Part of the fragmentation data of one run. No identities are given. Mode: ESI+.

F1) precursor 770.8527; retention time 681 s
64.978   5 / 90.978   6 / 123.042   9 / 137.055   7 / 158.963   6 / 181.085   5 / 193.083   6 / 195.063   5 / 200.955   13 / 216.926   5 / 226.951   100 / 227.956   12 / 235.141   6 / 237.109   14 / 265.138   4 / 267.119   10 / 294.944   6 / 296.988   8 / 336.925   5 / 361.130   5 / 362.926   37 / 367.221   6 / 430.919   19 / 498.902   6 / 767.716   5

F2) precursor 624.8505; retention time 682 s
90.978   3 / 121.064   2 / 158.965   5 / 191.066   2 / 200.951   1 / 211.093   2 / 216.922   8 / 218.920   3 / 226.950   10 / 227.949   1 / 237.109   1 / 239.087   1 / 251.096   1 / 265.100   1 / 269.933   1 / 272.116   1 / 287.949   1 / 290.014   1 / 291.937   2 / 295.156   2 / 307.154   1 / 323.144   2 / 331.954   3 / 351.180   1 / 352.935   1 / 393.971   1 / 415.970   3 / 477.988   6 / 479.014   1 / 540.004   18 / 541.001   1 / 558.019   3 / 621.421   2 / 621.489   1 / 622.028   100 / 623.032   18

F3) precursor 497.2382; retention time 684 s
83.061   9 / 90.977   100 / 123.042   9 / 123.080   6 / 137.055   6 / 151.073   5 / 158.964   59 / 169.044   5 / 179.069   5 / 181.087   9 / 193.081   5 / 195.102   6 / 197.083   5 / 216.921   9 / 226.952   30 / 235.124   5 / 251.089   5 / 274.802   8 / 283.082   5 / 293.142   5 / 295.148   8 / 336.805   8 / 351.185   6

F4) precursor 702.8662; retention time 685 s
90.975   11 / 137.059   7 / 158.965   15 / 179.071   4 / 193.086   5 / 195.101   4 / 211.096   3 / 221.119   3 / 223.096   6 / 226.952   100 / 227.956   5 / 253.143   4 / 265.106   4 / 294.939   10 / 300.979   4 / 309.124   4 / 327.133   3 / 341.159   3 / 362.925   15 / 365.154   3 / 365.197   4 / 385.186   3 / 407.204   3 / 430.912   7 / 572.859   3 / 671.378   8 / 699.590   4 / 700.298   4 / 701.331   3

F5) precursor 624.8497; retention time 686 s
123.041   2 / 158.964   5 / 177.090   1 / 191.071   1 / 193.079   1 / 197.077   3 / 200.950   4 / 205.043   1 / 209.078   3 / 216.923   11 / 218.921   2 / 221.078   1 / 226.951   12 / 235.128   2 / 253.142   2 / 255.115   1 / 269.137   1 / 277.143   2 / 281.135   2 / 289.946   1 / 292.919   2 / 295.110   1 / 311.150   2 / 325.159   1 / 352.902   2 / 391.983   1 / 393.974   2 / 413.981   2 / 415.966   1 / 455.993   1 / 478.993   2 / 540.005   11 / 558.016   4 / 621.949   2 / 622.029   100 / 623.033   17

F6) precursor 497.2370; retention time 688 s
83.063   12 / 90.976   100 / 121.063   10 / 123.042   18 / 124.047   7 / 135.042   7 / 137.058   10 / 158.964   95 / 163.075   7 / 179.103   10 / 180.074   6 / 181.085   9 / 191.103   8 / 191.148   5 / 193.083   5 / 195.062   6 / 195.094   6 / 205.084   7 / 209.077   9 / 221.112   7 / 223.093   9 / 226.953   70 / 251.082   5 / 279.151   6 / 307.156   8 / 311.143   18 / 318.787   6 / 336.810   8 / 349.203   6 / 495.257   10

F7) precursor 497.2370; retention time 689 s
90.977   100 / 109.025   6 / 121.064   8 / 123.041   51 / 132.985   7 / 137.059   11 / 158.964   87 / 163.071   11 / 179.071   6 / 181.080   10 / 193.082   12 / 197.077   8 / 223.096   6 / 226.951   43 / 235.131   10 / 237.110   17 / 253.107   6 / 267.119   9 / 277.145   6 / 281.130   6 / 295.149   14 / 309.126   8 / 313.127   6 / 318.794   9 / 336.805   9 / 351.175   6 / 363.788   11 / 495.259   15

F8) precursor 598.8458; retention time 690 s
123.041   16 / 158.964   11 / 179.069   7 / 181.083   18 / 191.026   5 / 200.952   85 / 216.927   10 / 222.113   7 / 226.952   100 / 227.957   12 / 251.127   7 / 253.096   6 / 253.149   7 / 267.121   6 / 268.124   6 / 278.147   7 / 295.115   6 / 295.151   6 / 323.144   8 / 325.159   6 / 326.896   19 / 327.139   7 / 329.151   6 / 336.927   15 / 337.168   6 / 348.186   6 / 362.926   6 / 367.175   7 / 394.886   22 / 396.884   12 / 409.222   8 / 423.204   6 / 481.234   6 / 595.308   9 / 596.309   6 / 597.313   28

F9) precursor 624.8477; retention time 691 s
90.976   3 / 123.043   6 / 124.047   1 / 132.983   1 / 158.965   5 / 177.086   2 / 193.081   1 / 200.952   3 / 209.077   1 / 211.095   2 / 216.923   6 / 218.922   2 / 226.952   14 / 237.109   3 / 243.024   1 / 253.136   1 / 277.151   1 / 289.942   1 / 295.151   1 / 323.146   1 / 327.150   1 / 351.178   1 / 353.961   1 / 393.971   1 / 413.981   2 / 415.971   1 / 455.986   2 / 475.994   2 / 477.989   3 / 478.982   2 / 540.005   8 / 541.003   4 / 558.020   2 / 621.419   2 / 622.027   100 / 623.035   15

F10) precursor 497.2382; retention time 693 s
83.059   13 / 90.976   100 / 123.041   11 / 137.054   5 / 138.065   7 / 158.965   92 / 159.965   4 / 162.998   4 / 163.069   4 / 165.055   6 / 177.089   5 / 179.066   9 / 181.086   6 / 195.098   6 / 196.077   5 / 208.889   4 / 216.798   4 / 223.091   4 / 226.893   4 / 226.952   41 / 253.104   5 / 267.117   5 / 295.149   6 / 307.154   5 / 311.189   4 / 321.129   5 / 369.188   4 / 495.249   4

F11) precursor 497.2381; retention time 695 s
90.977   54 / 121.064   7 / 123.042   17 / 153.053   5 / 158.964   100 / 177.091   5 / 181.084   6 / 193.083   5 / 197.079   4 / 205.095   5 / 209.076   5 / 223.092   6 / 226.952   60 / 235.096   7 / 237.108   10 / 253.102   6 / 253.140   4 / 267.084   4 / 267.115   8 / 293.132   5 / 295.113   4 / 311.146   5 / 318.794   4 / 336.805   4 / 363.791   4 / 380.175   4 / 495.280   4

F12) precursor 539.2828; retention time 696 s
64.977   18 / 121.064   9 / 123.041   24 / 158.967   16 / 161.092   6 / 163.074   8 / 164.082   6 / 172.978   7 / 177.124   6 / 179.073   6 / 181.084   7 / 193.082   10 / 195.099   10 / 200.951   100 / 201.956   6 / 209.077   14 / 226.951   10 / 237.110   20 / 239.127   9 / 251.132   9 / 256.264   8 / 265.103   6 / 279.124   6 / 284.300   7 / 293.137   10 / 309.168   11 / 311.151   10 / 311.294   6 / 323.149   6 / 325.161   9 / 336.924   6 / 351.141   6 / 351.176   7 / 367.187   7 / 379.170   6 / 537.252   13

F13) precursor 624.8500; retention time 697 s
90.977   2 / 123.041   5 / 132.985   2 / 158.965   4 / 161.019   2 / 177.089   1 / 179.066   1 / 193.092   1 / 200.951   2 / 209.082   1 / 211.093   1 / 216.925   7 / 218.920   3 / 222.121   1 / 226.951   15 / 237.109   1 / 251.124   2 / 253.107   1 / 277.147   2 / 339.181   2 / 351.251   1 / 351.963   2 / 352.834   1 / 393.966   3 / 413.977   2 / 415.974   2 / 455.990   2 / 475.991   2 / 477.993   6 / 540.006   10 / 541.006   3 / 558.019   4 / 559.014   1 / 621.389   1 / 622.028   100 / 623.033   17

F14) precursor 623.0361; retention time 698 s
90.977   12 / 121.062   6 / 158.964   29 / 175.037   7 / 179.071   6 / 193.084   6 / 193.117   6 / 197.080   10 / 200.950   16 / 209.079   7 / 211.093   8 / 216.924   31 / 218.921   7 / 226.951   63 / 235.129   6 / 251.122   10 / 265.102   6 / 280.895   6 / 293.134   6 / 309.118   7 / 333.947   6 / 352.891   8 / 395.969   9 / 415.977   9 / 455.985   16 / 457.983   10 / 475.993   7 / 477.989   37 / 540.004   85 / 541.006   8 / 558.017   27 / 620.417   8 / 621.317   6 / 623.031   100

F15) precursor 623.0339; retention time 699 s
90.979   12 / 123.040   22 / 132.988   9 / 158.964   33 / 162.995   11 / 177.089   8 / 195.099   9 / 200.955   22 / 216.921   48 / 219.101   8 / 226.951   73 / 267.119   11 / 275.130   9 / 283.124   10 / 291.942   9 / 319.153   8 / 325.201   10 / 351.174   10 / 362.923   7 / 393.974   12 / 455.990   24 / 476.000   28 / 477.988   8 / 478.989   9 / 540.008   100 / 541.005   18 / 558.021   34 / 575.394   8 / 619.404   10 / 621.378   12 / 623.036   86

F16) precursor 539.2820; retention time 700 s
64.977   17 / 83.060   4 / 90.977   9 / 121.063   5 / 123.041   18 / 137.057   8 / 158.964   8 / 163.073   4 / 177.087   4 / 179.069   6 / 181.083   8 / 193.085   11 / 195.099   6 / 200.953   100 / 209.078   5 / 211.094   4 / 219.102   4 / 221.117   4 / 223.093   7 / 226.951   10 / 237.111   10 / 251.129   6 / 253.103   5 / 256.265   6 / 267.122   5 / 268.940   4 / 282.278   4 / 293.140   6 / 295.114   4 / 295.155   8 / 311.146   4 / 311.296   4 / 336.927   12 / 351.180   5 / 537.261   15 / 539.281   10

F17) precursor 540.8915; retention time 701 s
64.978   14 / 90.977   8 / 121.064   5 / 123.041   9 / 132.988   10 / 137.059   8 / 158.911   4 / 158.964   6 / 181.084   5 / 193.081   6 / 200.952   100 / 203.027   4 / 209.078   6 / 221.117   4 / 226.948   5 / 235.096   4 / 237.110   11 / 251.131   4 / 253.110   4 / 261.147   4 / 267.118   4 / 284.291   7 / 295.154   5 / 296.119   4 / 309.165   7 / 336.924   8 / 353.189   4 / 538.259   4 / 539.289   5 / 539.327   7

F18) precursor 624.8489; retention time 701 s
80.949   1 / 90.976   2 / 123.041   6 / 137.056   2 / 158.964   4 / 165.052   2 / 181.086   2 / 193.082   2 / 197.076   1 / 200.953   3 / 207.061   1 / 209.077   1 / 216.924   7 / 226.952   12 / 227.959   1 / 235.097   2 / 237.115   2 / 249.105   1 / 287.090   1 / 295.163   1 / 331.955   2 / 337.154   1 / 351.179   2 / 352.902   2 / 393.967   3 / 395.975   2 / 413.982   4 / 415.971   2 / 455.981   2 / 475.997   2 / 477.992   7 / 540.007   9 / 541.021   3 / 558.023   4 / 622.029   100 / 623.032   19

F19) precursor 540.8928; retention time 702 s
90.977   6 / 121.063   7 / 123.043   9 / 158.966   8 / 164.080   6 / 179.073   7 / 181.081   6 / 200.953   100 / 204.982   5 / 205.082   6 / 223.098   6 / 236.101   5 / 237.108   9 / 251.126   5 / 256.261   5 / 293.102   7 / 295.112   5 / 295.153   6 / 297.131   5 / 311.294   12 / 335.215   4 / 336.927   12 / 351.177   5 / 353.191   4 / 405.226   5 / 538.259   6 / 539.294   6

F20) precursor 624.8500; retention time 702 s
90.976   3 / 123.040   2 / 132.986   1 / 135.039   1 / 158.963   7 / 195.099   2 / 197.077   1 / 200.954   4 / 202.979   1 / 216.924   7 / 218.920   3 / 223.097   1 / 226.951   10 / 249.112   1 / 251.128   2 / 253.107   1 / 265.104   1 / 277.137   1 / 288.933   1 / 289.956   1 / 293.112   1 / 298.980   1 / 311.943   1 / 352.901   2 / 354.889   1 / 393.974   2 / 395.966   2 / 415.963   1 / 455.989   1 / 475.997   2 / 477.989   2 / 540.005   11 / 541.008   3 / 558.017   3 / 622.029   100 / 623.035   17

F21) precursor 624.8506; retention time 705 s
82.945   2 / 90.978   5 / 95.085   1 / 103.013   1 / 123.041   4 / 158.965   7 / 161.014   2 / 165.084   1 / 181.083   2 / 193.083   2 / 195.061   2 / 195.098   2 / 200.953   6 / 209.077   1 / 216.923   10 / 226.951   14 / 227.954   2 / 251.124   3 / 253.101   1 / 279.157   1 / 281.094   2 / 311.148   1 / 325.158   1 / 352.899   1 / 393.971   5 / 413.977   4 / 415.967   2 / 455.993   3 / 476.006   2 / 477.988   6 / 540.006   13 / 541.021   1 / 558.014   6 / 621.432   1 / 622.029   100 / 623.032   17

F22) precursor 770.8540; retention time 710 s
90.978   8 / 123.043   6 / 138.065   3 / 150.061   3 / 158.963   17 / 181.081   5 / 196.104   4 / 200.953   5 / 207.061   3 / 209.081   5 / 210.995   4 / 216.924   4 / 218.921   3 / 226.951   100 / 227.954   6 / 253.101   4 / 294.941   10 / 298.976   3 / 311.150   8 / 321.171   4 / 352.176   3 / 353.112   3 / 362.931   32 / 381.184   3 / 409.182   3 / 430.912   16 / 439.227   4 / 498.896   5 / 767.684   6 / 767.724   6

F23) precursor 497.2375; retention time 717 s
83.060   8 / 90.977   60 / 122.033   7 / 123.041   18 / 137.061   6 / 158.965   100 / 162.994   6 / 163.074   6 / 179.068   11 / 181.087   8 / 191.067   5 / 193.082   9 / 195.100   10 / 209.079   11 / 226.953   73 / 227.951   5 / 235.131   11 / 237.114   6 / 239.086   6 / 249.146   6 / 251.128   5 / 253.142   5 / 295.121   6 / 318.795   8 / 325.166   6 / 408.795   5 / 495.275   5

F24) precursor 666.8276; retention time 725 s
90.978   5 / 123.042   7 / 147.004   8 / 200.953   22 / 216.924   7 / 219.175   6 / 226.953   100 / 237.108   9 / 251.126   11 / 255.122   5 / 258.913   8 / 268.964   7 / 279.124   5 / 284.904   5 / 293.137   6 / 294.938   7 / 307.116   5 / 308.166   7 / 309.134   6 / 319.147   6 / 326.898   5 / 327.120   7 / 335.186   8 / 335.224   6 / 339.163   5 / 362.925   16 / 367.172   12 / 394.887   9 / 399.158   5 / 410.257   6 / 430.908   5 / 599.298   5 / 607.382   7 / 664.466   5 / 665.312   11

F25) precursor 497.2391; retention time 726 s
90.976   99 / 103.014   7 / 121.061   6 / 123.041   13 / 137.059   6 / 158.964   100 / 159.969   9 / 162.995   5 / 163.071   11 / 164.083   5 / 165.052   11 / 179.070   6 / 181.085   10 / 184.886   7 / 187.030   7 / 193.085   10 / 195.065   6 / 195.103   10 / 208.886   6 / 209.080   8 / 213.052   7 / 226.951   95 / 251.129   10 / 253.102   7 / 271.119   5 / 294.933   5 / 295.152   8 / 323.142   8 / 365.194   5 / 367.171   5 / 367.205   6 / 395.190   6

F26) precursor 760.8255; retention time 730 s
123.041   10 / 137.060   5 / 158.963   14 / 179.071   5 / 179.103   4 / 195.099   5 / 197.076   5 / 198.954   6 / 200.954   13 / 209.076   9 / 216.922   16 / 218.921   6 / 219.105   6 / 226.951   100 / 235.126   6 / 251.122   6 / 271.116   5 / 283.115   6 / 284.959   4 / 294.954   6 / 336.924   6 / 348.202   5 / 352.900   34 / 354.895   5 / 362.922   8 / 420.193   4 / 420.887   16 / 421.893   4 / 422.891   4 / 430.915   13 / 490.874   5 / 605.273   4 / 630.373   4 / 657.563   5 / 757.643   6

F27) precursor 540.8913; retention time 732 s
64.977   9 / 90.978   6 / 123.042   16 / 132.988   4 / 135.079   5 / 158.964   7 / 161.016   7 / 163.073   4 / 167.071   5 / 177.087   5 / 181.088   6 / 183.059   4 / 189.053   6 / 192.120   4 / 200.952   100 / 203.030   10 / 209.081   7 / 212.095   4 / 221.111   9 / 226.949   5 / 235.127   4 / 237.109   10 / 253.146   4 / 256.265   5 / 284.292   5 / 295.149   6 / 311.294   5 / 318.105   5 / 336.922   4 / 538.271   4 / 539.288   7

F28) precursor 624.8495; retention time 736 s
90.978   4 / 121.063   1 / 123.041   3 / 153.054   1 / 158.966   8 / 181.085   1 / 200.950   3 / 216.924   5 / 218.918   4 / 221.110   2 / 226.952   11 / 252.129   1 / 269.134   1 / 269.930   1 / 271.111   2 / 281.138   1 / 289.949   1 / 293.102   1 / 309.129   1 / 351.178   2 / 351.958   2 / 352.893   1 / 353.158   2 / 353.185   1 / 353.957   1 / 393.971   4 / 415.969   2 / 455.999   1 / 475.989   4 / 477.992   3 / 540.004   13 / 540.997   1 / 558.015   5 / 621.477   1 / 622.028   100 / 623.033   15

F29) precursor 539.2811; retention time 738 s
64.977   10 / 83.060   6 / 90.977   6 / 123.041   18 / 132.987   11 / 137.059   12 / 158.966   11 / 163.069   5 / 181.082   8 / 193.085   6 / 195.098   13 / 197.075   5 / 200.952   100 / 203.063   5 / 211.099   7 / 216.929   9 / 219.137   5 / 221.078   5 / 223.093   9 / 237.110   18 / 249.115   5 / 252.134   6 / 256.264   20 / 267.121   6 / 277.139   6 / 283.260   7 / 293.136   5 / 311.162   6 / 311.296   13 / 349.197   9 / 351.177   8 / 537.249   9 / 537.302   10

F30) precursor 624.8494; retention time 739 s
80.949   1 / 121.062   2 / 123.042   3 / 137.058   1 / 158.964   4 / 179.067   2 / 197.075   2 / 200.952   6 / 216.924   6 / 218.917   3 / 226.953   12 / 237.111   1 / 251.104   1 / 287.123   1 / 290.927   1 / 295.159   2 / 311.141   1 / 321.164   1 / 331.956   1 / 351.030   1 / 355.204   1 / 365.198   1 / 367.174   1 / 393.970   1 / 413.979   1 / 455.980   2 / 475.987   1 / 477.997   4 / 495.253   1 / 540.005   10 / 540.999   2 / 558.013   2 / 622.028   100 / 623.031   16

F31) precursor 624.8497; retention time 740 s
90.976   6 / 123.043   4 / 132.988   3 / 137.057   2 / 158.964   5 / 179.076   1 / 181.087   1 / 193.079   2 / 200.953   8 / 216.922   10 / 218.918   3 / 219.099   1 / 226.952   13 / 237.112   3 / 246.919   1 / 253.101   2 / 289.940   2 / 291.157   2 / 295.150   2 / 309.171   2 / 351.962   2 / 352.908   1 / 393.967   3 / 395.165   2 / 415.965   1 / 455.995   2 / 457.993   2 / 478.005   3 / 479.007   1 / 540.006   10 / 541.022   2 / 558.023   7 / 621.950   2 / 622.029   100 / 623.031   16 / 623.305   1

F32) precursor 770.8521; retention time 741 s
90.978   5 / 103.013   2 / 123.039   4 / 125.022   2 / 137.057   3 / 158.962   12 / 179.069   3 / 200.953   3 / 205.045   3 / 211.096   2 / 216.926   4 / 226.951   100 / 227.954   3 / 237.108   6 / 239.090   2 / 287.096   3 / 294.945   4 / 296.993   5 / 298.973   3 / 336.936   3 / 362.925   17 / 420.878   5 / 430.911   12 / 434.949   3 / 437.209   2 / 566.890   2 / 768.722   2

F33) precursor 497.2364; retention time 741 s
83.059   7 / 90.977   93 / 93.031   9 / 121.064   5 / 123.042   21 / 137.059   10 / 158.964   100 / 159.967   6 / 163.073   7 / 179.066   5 / 195.101   5 / 197.078   13 / 205.083   5 / 209.073   6 / 223.096   10 / 226.952   67 / 237.108   6 / 251.125   6 / 252.144   6 / 253.107   10 / 254.111   7 / 277.140   9 / 280.125   5 / 295.080   4 / 305.138   5 / 309.173   6 / 318.791   5 / 335.189   5 / 337.163   5 / 354.808   5 / 408.775   5 / 440.228   4

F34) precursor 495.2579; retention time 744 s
83.060   11 / 90.977   78 / 121.066   8 / 123.042   7 / 132.989   6 / 137.057   7 / 158.964   100 / 163.002   7 / 165.088   7 / 179.067   12 / 193.080   10 / 197.076   10 / 207.100   5 / 220.070   5 / 226.951   45 / 251.095   6 / 267.123   12 / 279.121   7 / 295.129   6 / 323.144   7 / 331.191   7 / 347.199   6 / 367.217   8 / 377.166   7 / 437.215   5 / 493.228   27 / 493.311   7

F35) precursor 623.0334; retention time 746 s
80.949   11 / 123.043   22 / 124.050   8 / 148.981   7 / 151.071   7 / 158.964   33 / 179.070   12 / 179.106   10 / 181.085   10 / 209.079   9 / 211.091   13 / 216.924   58 / 218.920   15 / 226.951   54 / 235.131   8 / 250.095   8 / 250.117   9 / 275.119   8 / 277.141   8 / 336.927   9 / 351.954   12 / 352.898   9 / 353.196   8 / 353.957   8 / 393.964   9 / 404.915   8 / 415.975   34 / 421.897   8 / 455.983   15 / 457.975   8 / 475.988   30 / 477.991   34 / 540.005   91 / 541.008   15 / 558.010   28 / 623.032   100

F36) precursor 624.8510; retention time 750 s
90.979   1 / 158.963   4 / 197.078   1 / 200.954   3 / 209.079   1 / 216.925   7 / 218.922   1 / 226.952   11 / 237.107   2 / 267.120   1 / 307.119   1 / 307.152   1 / 311.150   1 / 336.923   1 / 352.899   1 / 393.971   2 / 413.976   3 / 455.987   3 / 475.988   1 / 477.987   5 / 540.004   10 / 541.014   1 / 558.017   3 / 622.030   100 / 623.030   14 / 623.342   1

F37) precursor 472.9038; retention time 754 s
64.977   6 / 90.977   8 / 103.012   5 / 121.061   5 / 123.042   5 / 193.081   9 / 200.952   100 / 209.075   10 / 237.113   9 / 309.135   6 / 336.927   10 / 341.164   6 / 471.253   9 / 471.322   7

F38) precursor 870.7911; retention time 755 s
90.979   7 / 184.894   6 / 200.956   17 / 226.952   100 / 251.128   5 / 293.133   9 / 294.939   10 / 298.976   7 / 309.173   5 / 325.116   5 / 326.900   5 / 336.943   13 / 362.924   32 / 394.886   11 / 404.921   6 / 430.911   12 / 439.232   5 / 472.902   6 / 540.871   5 / 868.816   10

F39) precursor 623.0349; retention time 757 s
64.978   8 / 90.977   41 / 123.044   12 / 137.059   9 / 151.074   10 / 158.964   48 / 168.005   12 / 181.084   16 / 197.040   9 / 197.074   15 / 200.952   22 / 209.080   11 / 216.922   46 / 221.152   8 / 223.092   8 / 226.952   99 / 249.111   9 / 293.173   10 / 295.155   16 / 323.152   12 / 326.895   8 / 331.960   29 / 336.929   9 / 351.144   9 / 352.893   10 / 393.972   15 / 415.975   33 / 457.989   15 / 475.986   15 / 477.993   26 / 495.232   9 / 540.005   97 / 541.006   13 / 558.003   30 / 619.420   19 / 623.035   100

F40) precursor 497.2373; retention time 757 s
90.976   100 / 107.051   5 / 121.066   6 / 123.040   16 / 125.019   7 / 132.989   7 / 137.057   9 / 158.964   97 / 164.082   6 / 177.090   7 / 179.067   6 / 181.042   8 / 181.076   5 / 193.081   6 / 211.092   7 / 221.112   7 / 223.092   5 / 226.952   38 / 235.131   6 / 237.113   18 / 251.125   9 / 267.121   7 / 307.154   8 / 318.781   7 / 325.167   8 / 393.219   7 / 494.282   5 / 494.570   6

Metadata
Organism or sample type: Homo sapiens
Instrument: maXis
Preparation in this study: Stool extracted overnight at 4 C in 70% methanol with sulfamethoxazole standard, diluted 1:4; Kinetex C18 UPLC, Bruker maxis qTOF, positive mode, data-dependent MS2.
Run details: clinical group: healthy; material: feces
Study: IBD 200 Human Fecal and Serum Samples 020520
